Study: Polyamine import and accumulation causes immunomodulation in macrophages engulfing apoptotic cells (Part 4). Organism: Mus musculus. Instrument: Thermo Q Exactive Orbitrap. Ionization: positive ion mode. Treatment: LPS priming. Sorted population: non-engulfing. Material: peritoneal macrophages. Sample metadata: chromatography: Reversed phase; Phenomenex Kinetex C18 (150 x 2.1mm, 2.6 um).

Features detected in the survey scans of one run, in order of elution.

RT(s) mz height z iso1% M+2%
106 238.201 2.6e5 - - -
106 124.112 2.3e5 - - -
106 199.132 1.7e5 - - -
106 125.060 1.6e5 - - -
106 303.883 1.4e5 - - -
106 149.023 1.3e5 - - -
106 116.018 1.1e5 - - -
106 121.101 1.0e5 - - -
107 233.185 1.1e6 - - -
107 208.039 3.2e5 - - -
107 212.164 2.8e5 - - -
107 217.143 2.7e5 - - -
107 262.201 2.5e5 - - -
107 385.219 2.4e5 - - -
107 160.983 2.4e5 - - -
107 180.044 1.9e5 - - -
107 332.206 1.4e5 - - -
107 246.169 1.4e5 - - -
107 119.014 1.3e5 - - -
107 135.080 9.2e4 - - -
107 183.101 1.9e5 - - -
107 176.143 1.6e5 - - -
107 149.117 1.4e5 - - -
107 241.203 1.3e5 - - -
107 118.032 8.6e4 - - -
107 90.092 9.4e5 - - -
107 166.990 2.0e5 - - -
107 170.469 1.6e5 - - -
107 85.067 1.3e5 - - -
107 202.509 9.0e4 - - -
107 108.081 7.3e4 - - -
108 83.058 1.0e6 - - -
108 363.236 5.6e5 - - -
108 113.108 5.4e5 - - -
108 91.505 5.2e5 - - -
108 114.017 2.9e5 - - -
108 293.998 2.7e5 - - -
108 318.190 2.6e5 - - -
108 380.263 2.4e5 - - -
108 144.077 2.1e5 - - -
108 169.086 2.1e5 - - -
108 112.518 2.1e5 - - -
108 188.978 1.9e5 - - -
108 214.011 1.8e5 - - -
108 232.154 1.6e5 - - -
108 234.169 1.6e5 - - -
108 345.226 1.6e5 - - -
108 245.138 1.5e5 - - -
108 290.159 1.5e5 - - -
108 113.096 1.4e5 - - -
108 168.998 1.4e5 - - -
108 139.086 1.3e5 - - -
108 237.148 1.2e5 - - -
108 408.295 1.2e5 - - -
108 98.962 1.1e5 - - -
108 221.993 1.1e5 - - -
108 108.056 1.0e5 - - -
108 85.040 9.9e4 - - -
108 135.066 8.7e4 - - -
108 241.143 8.3e4 - - -
108 137.071 8.1e4 - - -
108 167.998 1.2e6 - - -
108 141.983 1.0e6 - - -
108 198.127 9.0e5 - - -
108 102.092 9.0e5 - - -
108 240.180 7.6e5 - - -
108 111.519 6.9e5 - - -
108 112.520 6.4e5 - - -
108 215.983 5.7e5 - - -
108 110.522 4.9e5 - - -
108 153.993 4.8e5 - - -
108 181.988 4.7e5 - - -
108 89.507 4.6e5 - - -
108 165.983 4.1e5 - - -
108 258.169 3.6e5 - - -
108 178.990 3.5e5 - - -
108 217.979 3.4e5 - - -
108 200.012 2.8e5 - - -
108 306.190 2.5e5 - - -
108 230.138 2.2e5 - - -
108 109.076 2.1e5 - - -
108 123.049 2.0e5 - - -
108 136.531 1.7e5 - - -
108 125.090 1.6e5 - - -
108 140.951 1.6e5 - - -
108 73.085 1.5e5 - - -
108 73.066 1.4e5 - - -
108 202.143 1.3e5 - - -
108 143.981 1.3e5 - - -
108 210.148 1.3e5 - - -
108 213.171 1.3e5 - - -
108 292.211 1.1e5 - - -
108 629.396 1.1e5 - - -
108 295.994 1.1e5 - - -
108 602.980 1.1e5 - - -
108 182.961 1.0e5 - - -
108 276.180 1.0e5 - - -
108 163.097 9.6e4 - - -
108 278.159 9.6e4 - - -
108 260.148 9.2e4 - - -
